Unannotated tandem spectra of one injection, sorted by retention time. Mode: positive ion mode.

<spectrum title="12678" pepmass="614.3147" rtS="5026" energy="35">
<mz_array>595.6123 596.5953 597.5400 568.0422 385.1069 585.8818 283.2110 555.9047 327.7527 554.9442 404.8144 440.1289 383.3960 541.4753 419.1003 357.0836 567.2056 581.6758 458.3196 425.3336 207.1463 381.1531 307.2087 548.2592 521.5724 573.1838 570.0983 354.2062 477.1299 583.3432 441.5146 553.8388 331.2009 413.3022 577.8486 371.2001</mz_array>
<intensity_array>1.000 0.621 0.253 0.198 0.168 0.148 0.141 0.128 0.123 0.118 0.104 0.102 0.098 0.095 0.094 0.093 0.090 0.089 0.089 0.089 0.088 0.084 0.083 0.081 0.079 0.079 0.079 0.078 0.075 0.072 0.070 0.070 0.068 0.066 0.062 0.060</intensity_array>
</spectrum>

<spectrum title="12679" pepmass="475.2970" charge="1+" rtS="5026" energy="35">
<mz_array>419.1971 363.2052 457.5567</mz_array>
<intensity_array>1.000 0.381 0.058</intensity_array>
</spectrum>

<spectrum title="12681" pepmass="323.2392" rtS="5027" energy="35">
<mz_array>305.1864 247.1329 183.1079 135.1217 245.2166 197.2034 287.2983 267.2336 149.1410 171.0708 107.0961 168.9684 205.0837 120.9910 263.2169 153.0555 308.3691 265.1439 213.2141 143.0342 181.0786 207.1762 105.1048 249.2395 199.1594 209.1950 175.1184 161.1041 123.0287 295.1929 306.3176 235.1664 268.2310 157.1296 195.0020 151.1921</mz_array>
<intensity_array>1.000 0.439 0.223 0.205 0.204 0.171 0.153 0.138 0.137 0.126 0.109 0.103 0.102 0.102 0.099 0.096 0.093 0.092 0.086 0.083 0.083 0.076 0.073 0.069 0.068 0.067 0.064 0.062 0.061 0.060 0.059 0.059 0.059 0.058 0.056 0.053</intensity_array>
</spectrum>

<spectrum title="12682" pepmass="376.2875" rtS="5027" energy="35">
<mz_array>357.8729 341.3383 358.6904 335.0231 359.3637 327.3175 330.2445 364.2755 356.3405 229.0919 301.3551 344.2879 284.8285 355.4130 218.9053 299.2587 353.0749 206.2478 239.9605 360.3129 367.0856 265.1735 347.2112 332.2181 296.9463 276.9872 306.1971 253.2373 218.1157 204.1031 328.8132 262.1031 321.1713 109.0543 317.3584 291.0736</mz_array>
<intensity_array>1.000 0.897 0.633 0.507 0.414 0.412 0.302 0.188 0.184 0.159 0.145 0.139 0.124 0.122 0.121 0.119 0.117 0.097 0.097 0.093 0.092 0.090 0.088 0.086 0.081 0.075 0.070 0.070 0.069 0.068 0.067 0.064 0.062 0.058 0.053 0.053</intensity_array>
</spectrum>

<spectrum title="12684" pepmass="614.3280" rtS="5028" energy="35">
<mz_array>595.4944 596.5446 581.7961 573.4482 568.0941 597.2999 555.3675 210.2339 425.0101 277.3208 497.5652 499.4824 569.6562 568.9386 315.3610 534.0683 600.8875 592.9456 391.1501 598.5226 443.0062 578.6837 384.3057 605.1563 440.7495 473.5721 362.3275 207.2557 409.4697 271.1721 308.9335 537.4176 572.2707 396.2844 302.2938 381.2992</mz_array>
<intensity_array>1.000 0.641 0.451 0.265 0.237 0.229 0.228 0.207 0.207 0.203 0.203 0.197 0.188 0.181 0.177 0.176 0.151 0.150 0.146 0.143 0.141 0.136 0.134 0.133 0.129 0.127 0.127 0.127 0.125 0.124 0.123 0.122 0.122 0.112 0.104 0.104</intensity_array>
</spectrum>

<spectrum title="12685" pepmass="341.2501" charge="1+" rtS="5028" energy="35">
<mz_array>325.3184 324.3747 247.2463 307.3069 301.2537 123.0355 109.0091 175.0455 149.1855 273.1520 135.0421 249.2210 323.2739 161.1154 121.0570 111.1259 185.1846 302.0606 334.2041 255.2272 169.1336 144.9586 223.2581</mz_array>
<intensity_array>1.000 0.472 0.048 0.043 0.037 0.035 0.027 0.026 0.026 0.023 0.019 0.019 0.018 0.017 0.016 0.015 0.015 0.015 0.011 0.011 0.010 0.010 0.010</intensity_array>
</spectrum>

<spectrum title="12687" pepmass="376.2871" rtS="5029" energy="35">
<mz_array>358.0745 341.3553 359.0640 327.1404 367.7725 367.0648 335.1561 286.2020 308.9253 286.9784 334.3967 188.9395 221.2261 347.1671 320.2478 219.0545 197.1215 319.1826 266.0764 262.0082 336.1177 248.0455 246.9081 276.0616 303.2709 362.2914 237.0772 317.9216 185.2406 283.8707 204.1360 271.9687 281.3289 321.0607 123.0719 175.0804</mz_array>
<intensity_array>1.000 0.466 0.419 0.344 0.342 0.320 0.226 0.161 0.150 0.138 0.129 0.108 0.083 0.078 0.071 0.062 0.059 0.052 0.051 0.048 0.048 0.046 0.045 0.045 0.042 0.042 0.038 0.036 0.034 0.034 0.031 0.031 0.029 0.025 0.022 0.022</intensity_array>
</spectrum>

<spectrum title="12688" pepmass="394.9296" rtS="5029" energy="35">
<mz_array>377.2685 376.4436 348.4099 337.1990 351.3223 335.1288 341.3178 353.7596 352.8062 307.1851 281.2446 369.0282 333.2018 349.3878 344.3009 366.2492 317.2460 309.1201 373.9971 273.1611 359.1397 199.2352 252.9244 367.3362 356.2848 180.1619 223.0771 364.7156 181.1255 255.3120 311.1412 243.1332 201.2193 268.9889 220.9134 240.1812</mz_array>
<intensity_array>1.000 0.494 0.366 0.193 0.115 0.096 0.092 0.091 0.084 0.081 0.066 0.058 0.053 0.051 0.049 0.046 0.041 0.039 0.038 0.038 0.037 0.034 0.033 0.032 0.032 0.032 0.032 0.030 0.026 0.024 0.024 0.024 0.023 0.023 0.023 0.022</intensity_array>
</spectrum>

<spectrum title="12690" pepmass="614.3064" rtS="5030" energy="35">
<mz_array>596.3611 567.8505 595.5032 292.8753 577.9774 553.5898 483.4333 597.4736 256.2349 511.3544 395.3795 583.1021 353.1563 197.1867 459.4229 254.9445 591.6497 369.2202 458.4630 399.1400 442.4088 406.3129 521.4851 477.6679 536.0779 391.3046 572.3906 469.3298 478.7261 244.2239 590.7991 573.2711 316.0890 555.3732 551.6440 331.3882</mz_array>
<intensity_array>1.000 0.401 0.295 0.289 0.272 0.249 0.218 0.186 0.162 0.137 0.132 0.121 0.113 0.112 0.111 0.100 0.092 0.089 0.081 0.076 0.076 0.076 0.076 0.071 0.066 0.063 0.060 0.057 0.056 0.055 0.053 0.051 0.050 0.048 0.047 0.047</intensity_array>
</spectrum>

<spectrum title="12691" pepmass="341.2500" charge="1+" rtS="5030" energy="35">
<mz_array>325.3007 324.3405 307.2966 247.2168 108.9235 174.9198 189.1837 315.3306 123.0454 111.0935 326.3028 135.0848 301.3225 283.2474 151.0979 249.2071 203.1995 160.9754 334.3814 333.3992</mz_array>
<intensity_array>1.000 0.291 0.062 0.026 0.024 0.019 0.018 0.017 0.016 0.015 0.014 0.014 0.013 0.012 0.012 0.012 0.011 0.011 0.011 0.010</intensity_array>
</spectrum>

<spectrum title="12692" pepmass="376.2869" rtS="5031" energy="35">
<mz_array>358.9646 357.8504 334.9438 341.2421 340.1898 367.1585 310.2110 262.9707 313.3771 271.1324 347.3526 137.0035 326.8736 288.1972 246.1485 212.1666 300.1483 309.3130 275.9548 371.2169 161.0436 355.8338 355.1871 334.2097 296.6841 240.9750 249.1032 332.2492 147.0735 342.2600 244.1820 286.0561 202.1979 289.0430 319.3871 311.2618</mz_array>
<intensity_array>1.000 0.717 0.464 0.383 0.257 0.237 0.165 0.139 0.133 0.126 0.097 0.095 0.094 0.093 0.085 0.075 0.073 0.069 0.064 0.063 0.061 0.061 0.060 0.051 0.050 0.048 0.047 0.047 0.044 0.044 0.040 0.037 0.034 0.032 0.031 0.028</intensity_array>
</spectrum>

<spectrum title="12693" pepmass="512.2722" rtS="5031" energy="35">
<mz_array>494.2679 470.7912 493.4031 495.2933 390.4752 466.3377 503.1537 454.3883 213.1373 452.6962 279.2141 440.4016 469.3405 451.8730 307.2560 495.8948 287.7915 282.9728 497.5102 337.1943 476.3877 166.0328 488.8945 405.3979 322.3267 284.9402 485.1966 295.1989 369.1516 477.3216 351.0421 239.0084 480.1528 484.0577 351.6960 463.3757</mz_array>
<intensity_array>1.000 0.580 0.444 0.257 0.208 0.191 0.185 0.151 0.128 0.126 0.122 0.110 0.110 0.100 0.096 0.096 0.090 0.086 0.084 0.080 0.078 0.078 0.074 0.071 0.066 0.064 0.064 0.060 0.059 0.057 0.056 0.054 0.052 0.052 0.050 0.050</intensity_array>
</spectrum>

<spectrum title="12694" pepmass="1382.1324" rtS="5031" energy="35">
<mz_array>1363.5992 1035.2087 1342.4894 1292.3850 1327.6216 1317.4933 1206.9966</mz_array>
<intensity_array>1.000 0.554 0.392 0.289 0.118 0.093 0.093</intensity_array>
</spectrum>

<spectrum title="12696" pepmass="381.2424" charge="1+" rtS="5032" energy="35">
<mz_array>363.2587 345.3094 364.1739 323.2273 321.3229 371.6700 340.0810 335.3040 353.2304</mz_array>
<intensity_array>1.000 0.032 0.018 0.016 0.014 0.013 0.012 0.011 0.010</intensity_array>
</spectrum>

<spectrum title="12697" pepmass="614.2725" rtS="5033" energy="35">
<mz_array>595.3532 596.2193 567.7095 596.9499 472.8691 535.5120 443.3143 295.1502 605.5397 586.8278 383.7718 199.2440 264.9805 468.3692 447.1992 565.6388 325.3544 533.6310 510.5518 210.9951 358.2603 440.4921 573.7751 553.2876 297.3353 237.0509 581.8810 307.2388 568.4588 467.3920 589.7875 497.0494 279.3477 578.2164 408.0565 515.1007</mz_array>
<intensity_array>1.000 0.900 0.511 0.506 0.362 0.326 0.271 0.257 0.249 0.229 0.216 0.215 0.207 0.190 0.184 0.177 0.173 0.172 0.171 0.170 0.169 0.167 0.167 0.161 0.154 0.148 0.148 0.148 0.147 0.146 0.146 0.143 0.142 0.142 0.140 0.132</intensity_array>
</spectrum>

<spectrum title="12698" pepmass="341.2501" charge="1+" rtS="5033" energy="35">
<mz_array>325.2760 324.3932 307.2944 301.2849 247.1148 109.0154 255.2163 123.1122 219.2720 231.1607 111.1304 248.2851 185.0786 148.9180 296.3626 136.9499 135.0523 121.1261 299.0338</mz_array>
<intensity_array>1.000 0.544 0.078 0.032 0.028 0.028 0.020 0.019 0.015 0.014 0.014 0.014 0.014 0.014 0.013 0.013 0.012 0.012 0.011</intensity_array>
</spectrum>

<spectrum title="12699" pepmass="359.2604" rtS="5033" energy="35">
<mz_array>341.2769 340.4175 323.0499 265.2763 315.2119 202.1236 313.1933 296.3571 318.0010 164.9738 132.9734 342.3820 283.3176 135.0013 250.7508 317.1364 312.2258 188.2168 105.8451 328.0844</mz_array>
<intensity_array>1.000 0.502 0.070 0.070 0.056 0.041 0.029 0.029 0.026 0.020 0.020 0.017 0.016 0.016 0.016 0.013 0.013 0.012 0.012 0.011</intensity_array>
</spectrum>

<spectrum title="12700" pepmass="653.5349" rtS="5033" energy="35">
<mz_array>635.6556 634.8456 622.8668 593.4916 549.3842 640.4954 612.2109 631.6409 546.1966 402.6809 407.0285 323.3256 582.2443 599.7023 564.9008 598.4489 621.0640 508.1124 403.3464 617.6235 469.4768 271.1947 638.7803 637.8675 405.4340 507.3149 644.2785 327.2188 319.3472 591.5126 339.3745 609.0943 341.1361 490.0670 368.8151 418.9225</mz_array>
<intensity_array>1.000 0.267 0.080 0.064 0.061 0.058 0.047 0.047 0.044 0.041 0.036 0.036 0.035 0.035 0.034 0.032 0.031 0.031 0.030 0.029 0.028 0.027 0.025 0.023 0.023 0.021 0.020 0.018 0.018 0.018 0.017 0.017 0.016 0.016 0.015 0.015</intensity_array>
</spectrum>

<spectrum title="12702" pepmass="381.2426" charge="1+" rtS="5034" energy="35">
<mz_array>363.3626 362.3775 371.8813 323.0138 238.0289 265.1247 305.1683 344.4217 321.2644</mz_array>
<intensity_array>1.000 0.100 0.030 0.023 0.016 0.015 0.013 0.011 0.010</intensity_array>
</spectrum>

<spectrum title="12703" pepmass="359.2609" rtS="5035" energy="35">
<mz_array>341.2793 340.3696 251.2706 323.3287 265.3124 313.2549 312.2153 121.0572 202.2441 203.2355 271.1864 255.0247 317.8211 235.1634 105.9598 233.2071 309.2260 246.2437 273.1142 338.2906 288.2429 230.9081 188.1493 135.1065 187.1916 217.0778 317.0900 170.9584</mz_array>
<intensity_array>1.000 0.694 0.166 0.078 0.071 0.032 0.026 0.025 0.023 0.022 0.022 0.020 0.019 0.019 0.018 0.018 0.015 0.014 0.014 0.013 0.013 0.013 0.012 0.011 0.011 0.011 0.011 0.011</intensity_array>
</spectrum>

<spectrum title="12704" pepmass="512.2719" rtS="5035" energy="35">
<mz_array>494.3680 493.3004 433.0020 471.2985 488.7289 454.2010 441.1942 465.4210 259.2058 502.7896 242.2103 440.1645 413.0499 469.2755 445.2654 323.8632 455.0119 492.5130 181.1310 281.0356 372.3701 331.3914 495.8019 342.9534 224.1856 463.1254 355.2839 457.3692 434.3818 476.5028 270.3052 438.4036 296.2731 249.0911 287.2803 338.2580</mz_array>
<intensity_array>1.000 0.736 0.431 0.429 0.354 0.310 0.305 0.277 0.260 0.218 0.209 0.202 0.198 0.197 0.189 0.181 0.178 0.172 0.164 0.157 0.154 0.153 0.135 0.125 0.122 0.122 0.121 0.120 0.118 0.114 0.114 0.106 0.100 0.096 0.093 0.093</intensity_array>
</spectrum>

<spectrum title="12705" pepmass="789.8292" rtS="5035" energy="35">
<mz_array>733.6130 771.2853 771.9504 677.7792 399.4383 668.7574 744.1106 632.8071 535.6627 729.6481 659.9279 542.8484 716.7633 570.6475 611.2324 717.5067 728.5364 309.1153 356.0500 256.0527 371.4358 606.6608 536.3864 607.3548 696.8865 704.0241 773.5468 517.7208 351.2316 743.2836 575.7700 725.4866 568.4015 583.6628 752.9926 275.3015</mz_array>
<intensity_array>1.000 0.615 0.505 0.419 0.213 0.207 0.199 0.159 0.156 0.145 0.142 0.139 0.133 0.123 0.104 0.097 0.093 0.086 0.084 0.069 0.067 0.064 0.058 0.057 0.057 0.053 0.051 0.048 0.048 0.047 0.046 0.037 0.034 0.031 0.029 0.029</intensity_array>
</spectrum>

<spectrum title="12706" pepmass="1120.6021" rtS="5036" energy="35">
<mz_array>1048.6969 1031.4755 477.8068 853.1298 842.9497 518.6665 974.9294 1111.9324 990.3776 1102.4546 1084.5027 1079.4940 1006.9785 1116.6343 447.2710</mz_array>
<intensity_array>1.000 0.956 0.919 0.659 0.631 0.477 0.437 0.371 0.338 0.305 0.273 0.257 0.228 0.224 0.192</intensity_array>
</spectrum>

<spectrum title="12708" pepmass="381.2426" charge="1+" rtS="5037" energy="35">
<mz_array>363.2417 323.2438 371.6571 339.9313 364.1746 311.2292</mz_array>
<intensity_array>1.000 0.023 0.022 0.017 0.014 0.010</intensity_array>
</spectrum>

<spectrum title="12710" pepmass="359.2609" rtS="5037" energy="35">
<mz_array>341.3018 340.3990 251.2605 265.2146 313.0634 315.3487 317.9905 202.1586 133.0215 330.9611 349.9342 106.0763 228.1339 296.2755 151.1754 247.2343 197.2383 342.1503 327.1277 149.1082 270.8277 336.9248 135.0724 328.0027 164.8913 112.8647 285.1123 159.0868 187.2357 175.1474 297.7101 253.3087 338.0258</mz_array>
<intensity_array>1.000 0.600 0.134 0.110 0.063 0.036 0.034 0.034 0.033 0.030 0.028 0.025 0.022 0.020 0.019 0.018 0.017 0.016 0.016 0.015 0.015 0.015 0.014 0.014 0.013 0.012 0.012 0.012 0.012 0.011 0.011 0.011 0.010</intensity_array>
</spectrum>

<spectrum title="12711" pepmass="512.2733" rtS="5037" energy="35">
<mz_array>494.5255 493.5792 495.4051 468.3979 465.9782 453.2045 455.7905 331.1837 476.4376 371.4210 451.6710 367.3951 477.4169 479.8256 351.2490 484.2941 341.0334 436.1447 505.3680 461.4893 352.3712 426.5096 298.8046 364.2216 264.9336 452.2859 269.1630 328.3069 439.3128 212.9088 253.0355 303.3751 397.8058 382.2825 239.1445 350.2440</mz_array>
<intensity_array>1.000 0.691 0.688 0.512 0.508 0.471 0.419 0.359 0.334 0.330 0.320 0.302 0.294 0.292 0.276 0.250 0.243 0.243 0.219 0.217 0.188 0.173 0.169 0.157 0.151 0.151 0.144 0.139 0.132 0.123 0.123 0.119 0.118 0.112 0.112 0.110</intensity_array>
</spectrum>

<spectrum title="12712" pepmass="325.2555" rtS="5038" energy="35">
<mz_array>269.1754 307.2469 268.1763 247.2883 157.1078 171.1267 185.0741 123.0287 169.1093 213.1199 211.1376 279.0887 251.1200 181.0768 297.3227 144.9534 167.0585 154.9913 266.9884 131.0461 209.0279 129.0850 143.0786 109.0726 243.2551 153.0253</mz_array>
<intensity_array>1.000 0.336 0.272 0.122 0.028 0.027 0.027 0.026 0.025 0.024 0.024 0.023 0.019 0.019 0.018 0.016 0.015 0.015 0.015 0.013 0.012 0.012 0.012 0.011 0.011 0.011</intensity_array>
</spectrum>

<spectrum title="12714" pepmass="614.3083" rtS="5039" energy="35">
<mz_array>596.4349 595.5845 567.5753 569.6375 605.4971 399.2658 578.2401 553.5794 592.5208 573.2690 525.4429 604.7779 590.7991 484.3265 459.3540 413.3888 412.1360 438.1238 586.7443 597.5076 565.4589 528.5875 210.9123 499.2575 593.1306 533.7787 539.5718 568.5572 361.1663 339.2081 509.6785 425.3298 495.3135 331.3981 464.5283 551.4432</mz_array>
<intensity_array>1.000 0.561 0.377 0.240 0.231 0.223 0.200 0.197 0.167 0.162 0.157 0.155 0.153 0.151 0.147 0.143 0.141 0.133 0.130 0.130 0.109 0.100 0.094 0.091 0.088 0.088 0.088 0.086 0.085 0.085 0.081 0.074 0.074 0.071 0.068 0.066</intensity_array>
</spectrum>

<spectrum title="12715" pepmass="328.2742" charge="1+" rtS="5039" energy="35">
<mz_array>310.2936 282.2521 227.8844 250.2872 214.1804 292.2898 128.9326 143.0643 144.0659 300.3687 111.0832 130.0862 169.0749 155.0523 140.9485 97.0682 185.1112 251.9836 268.2191 213.0656 183.0187 131.0354 281.2155 117.1187 123.0246 184.0241 240.0774 156.0847 141.9986 311.3177 109.0458 119.0302 127.0331 125.1138 287.8432 139.1437</mz_array>
<intensity_array>1.000 0.068 0.064 0.062 0.056 0.044 0.042 0.040 0.032 0.031 0.031 0.027 0.027 0.025 0.023 0.022 0.021 0.021 0.020 0.020 0.018 0.017 0.017 0.016 0.016 0.015 0.015 0.015 0.013 0.013 0.013 0.013 0.012 0.012 0.011 0.011</intensity_array>
</spectrum>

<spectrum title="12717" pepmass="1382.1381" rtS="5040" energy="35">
<mz_array>1363.6033 1345.6350 770.7905 1101.1327 1277.3989 1246.3579</mz_array>
<intensity_array>1.000 0.935 0.249 0.240 0.175 0.093</intensity_array>
</spectrum>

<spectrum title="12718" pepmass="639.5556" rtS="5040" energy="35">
<mz_array>621.5205 389.3759 406.9745 620.8873 622.2501 386.7186 368.8239 523.6778 585.2602 613.4379 593.2108 605.8771 427.3912 598.1066 486.4086 288.8380 565.6413 551.7172 516.6912 439.9736 560.0625 291.2362 441.4667 371.4542 633.3240 205.2130 437.5237 249.2652 255.1699 357.1384 335.2783 355.2944 339.3568 577.5244 387.4605 553.3372</mz_array>
<intensity_array>1.000 0.754 0.565 0.532 0.333 0.242 0.227 0.206 0.201 0.160 0.151 0.129 0.124 0.118 0.115 0.108 0.102 0.098 0.095 0.088 0.085 0.085 0.081 0.080 0.079 0.077 0.076 0.075 0.073 0.073 0.071 0.071 0.070 0.070 0.068 0.065</intensity_array>
</spectrum>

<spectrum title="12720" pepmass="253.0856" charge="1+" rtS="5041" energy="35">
<mz_array>151.0230 235.1129 238.1847 225.1575 195.1726 129.1012 217.2175 211.1991 174.9926 152.1579 193.0680 137.0766 239.1394 181.1580 197.1289 207.1916 210.2433 169.0780 177.0998 236.2389 208.9630 184.9993 179.1482 154.0010 146.9665 123.0777 130.0926 132.8359 139.1502 76.9296 243.2927 97.0455 182.9376 237.2109 224.1309 113.0539</mz_array>
<intensity_array>1.000 0.521 0.177 0.172 0.124 0.122 0.117 0.107 0.100 0.089 0.088 0.082 0.082 0.079 0.071 0.070 0.066 0.057 0.049 0.045 0.041 0.041 0.039 0.037 0.036 0.031 0.028 0.026 0.025 0.024 0.024 0.023 0.023 0.022 0.021 0.021</intensity_array>
</spectrum>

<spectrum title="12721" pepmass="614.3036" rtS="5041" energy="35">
<mz_array>595.4530 547.5438 596.3079 572.8871 567.4570 575.6943 570.1342 597.4946 371.1370 218.9475 578.4282 425.2736 568.8735 561.2081 510.0397 358.3338 579.5547 563.2459 524.4301 542.0820 552.6913 361.3505 411.1206 585.3478 573.8611 594.7311 459.1480 481.0968 530.4020 324.1378 554.5508 549.0954 571.6612 539.6180 264.9656 551.6822</mz_array>
<intensity_array>1.000 0.723 0.623 0.623 0.557 0.484 0.483 0.448 0.404 0.364 0.323 0.306 0.280 0.279 0.279 0.271 0.240 0.234 0.225 0.223 0.209 0.195 0.184 0.183 0.182 0.180 0.177 0.174 0.170 0.167 0.167 0.166 0.160 0.155 0.151 0.147</intensity_array>
</spectrum>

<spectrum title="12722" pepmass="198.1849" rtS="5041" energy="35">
<mz_array>97.0550 83.0439 107.0553 81.0783 121.0909 93.0561 95.0625 68.9946 111.0839 99.9738 180.0919 128.1265 114.0443 163.1705 125.0996 85.9646 79.0348 72.0584 156.0724 66.9638 109.0393 139.0442 135.1688 156.9027 123.0873 70.9924 181.2039 124.0443 142.1621 85.0372 96.0505 170.1044 90.8865 110.0002 177.0832 137.0945</mz_array>
<intensity_array>1.000 0.911 0.622 0.615 0.471 0.455 0.419 0.412 0.341 0.319 0.308 0.261 0.246 0.233 0.215 0.206 0.205 0.151 0.145 0.141 0.132 0.128 0.118 0.113 0.109 0.106 0.099 0.086 0.077 0.072 0.061 0.050 0.045 0.045 0.042 0.032</intensity_array>
</spectrum>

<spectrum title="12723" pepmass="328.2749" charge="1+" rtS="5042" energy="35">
<mz_array>310.2666 309.3521 282.3160 250.2573 214.1306 249.2317 292.3405 213.1153 287.0089 97.0908 311.2901 228.2618 128.9423 144.0476 156.1256 109.0806 140.8890 300.1849 291.2146 328.2754 268.2740 199.9633 155.0976 94.9096 184.1567 129.9809 142.9264 144.9596 252.0761 222.1522 123.1528 116.9865 227.0456 111.0319 287.9338 101.0880</mz_array>
<intensity_array>1.000 0.188 0.066 0.062 0.054 0.052 0.044 0.039 0.032 0.027 0.027 0.026 0.026 0.025 0.025 0.023 0.023 0.023 0.021 0.021 0.020 0.019 0.018 0.018 0.018 0.018 0.017 0.016 0.016 0.016 0.016 0.015 0.015 0.013 0.013 0.013</intensity_array>
</spectrum>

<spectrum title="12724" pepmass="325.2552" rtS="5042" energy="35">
<mz_array>269.2614 307.1945 268.2189 247.1615 213.1523 171.1093 279.1414 143.0512 289.3318 212.2196 108.9666 195.1295 297.2976 267.1934 157.1279 249.1596 283.9454 131.0803 134.9983 225.1108 159.0336 121.1052 227.1295 185.1695 151.1418 197.0512 179.1239 265.3006 145.1025 107.1107 307.8972 176.9660 229.2316 181.1317 111.0271 199.1321</mz_array>
<intensity_array>1.000 0.387 0.322 0.104 0.056 0.049 0.043 0.031 0.029 0.027 0.027 0.024 0.023 0.020 0.019 0.019 0.018 0.017 0.015 0.014 0.014 0.014 0.014 0.013 0.013 0.013 0.013 0.012 0.012 0.012 0.011 0.011 0.011 0.011 0.010 0.010</intensity_array>
</spectrum>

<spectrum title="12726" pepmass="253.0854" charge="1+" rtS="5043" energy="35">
<mz_array>151.0372 235.2406 238.0973 225.1490 217.1407 211.0605 197.2097 128.9925 174.9494 195.0803 167.2191 178.9519 152.0145 211.8880 232.1227 207.1893 239.1870 107.0249 140.9291 209.1607 109.1493 251.1785 135.0946 169.0534 177.0373 224.0318 164.9782 192.8257 155.0559 153.0416 95.0482 157.1636 223.1976 166.0554 147.0767 137.0209</mz_array>
<intensity_array>1.000 0.265 0.238 0.162 0.104 0.099 0.093 0.083 0.080 0.067 0.060 0.048 0.048 0.047 0.047 0.044 0.038 0.035 0.034 0.034 0.032 0.032 0.031 0.030 0.030 0.030 0.029 0.029 0.028 0.024 0.024 0.024 0.024 0.023 0.022 0.020</intensity_array>
</spectrum>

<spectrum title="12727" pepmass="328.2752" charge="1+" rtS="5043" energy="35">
<mz_array>310.2876 309.3527 282.3226 228.1857 214.1940 311.1555 129.0011 97.0250 155.1527 213.0947 144.1450 110.9876 166.1918 300.2136 227.2603 130.9029 130.0004 299.3053 268.0692 286.8626 251.8668 254.2272 143.1602 169.0928 297.2493 136.9360 109.1294 156.1818 283.3336 157.0523 197.9850 140.0072</mz_array>
<intensity_array>1.000 0.173 0.064 0.043 0.037 0.033 0.025 0.024 0.023 0.023 0.023 0.020 0.019 0.018 0.018 0.016 0.016 0.016 0.015 0.014 0.014 0.014 0.014 0.013 0.013 0.012 0.012 0.012 0.011 0.011 0.010 0.010</intensity_array>
</spectrum>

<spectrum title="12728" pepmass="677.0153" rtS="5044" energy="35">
<mz_array>641.5754 677.0070 658.6772 640.6205 629.4219 603.2783 511.4691 514.3164 659.5207 600.2266 617.5112 631.4332 633.8655 635.8194 538.5818 644.3328 619.6843 359.2682 664.8516 613.3097 336.3485 547.2806 645.1808 279.2462 426.3494 535.1909 277.0137 642.6246 621.4539 574.5212 515.8766 656.0641 605.1372 407.3995 416.3658 425.2645</mz_array>
<intensity_array>1.000 0.977 0.919 0.673 0.586 0.458 0.455 0.448 0.392 0.374 0.338 0.332 0.308 0.305 0.302 0.281 0.274 0.272 0.242 0.236 0.225 0.220 0.211 0.209 0.209 0.208 0.197 0.188 0.176 0.168 0.168 0.168 0.162 0.161 0.158 0.154</intensity_array>
</spectrum>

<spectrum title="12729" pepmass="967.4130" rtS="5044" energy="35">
<mz_array>776.0620 815.7822 936.1926 921.5079 763.1055 754.0052 747.3616 447.0782 596.4813 736.7913 396.7523 576.0847 663.2267 872.3141 721.5452 441.0046 700.3869 786.3452 948.1123 423.3449 676.5059 505.2712 772.8479 948.8027 640.2657 595.4163 599.1376 688.1897 894.3177 479.5353 878.6152 905.8045 922.3081 930.9391 424.3956 431.4829</mz_array>
<intensity_array>1.000 0.980 0.852 0.789 0.780 0.656 0.621 0.564 0.558 0.476 0.438 0.417 0.386 0.377 0.356 0.349 0.338 0.331 0.329 0.300 0.300 0.300 0.282 0.269 0.261 0.247 0.241 0.212 0.172 0.153 0.153 0.153 0.123 0.114 0.094 0.085</intensity_array>
</spectrum>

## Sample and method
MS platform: LTQ-FT (Thermo Fisher Scientific)
This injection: blank or medium control
Title: LC-MS analysis of parsley
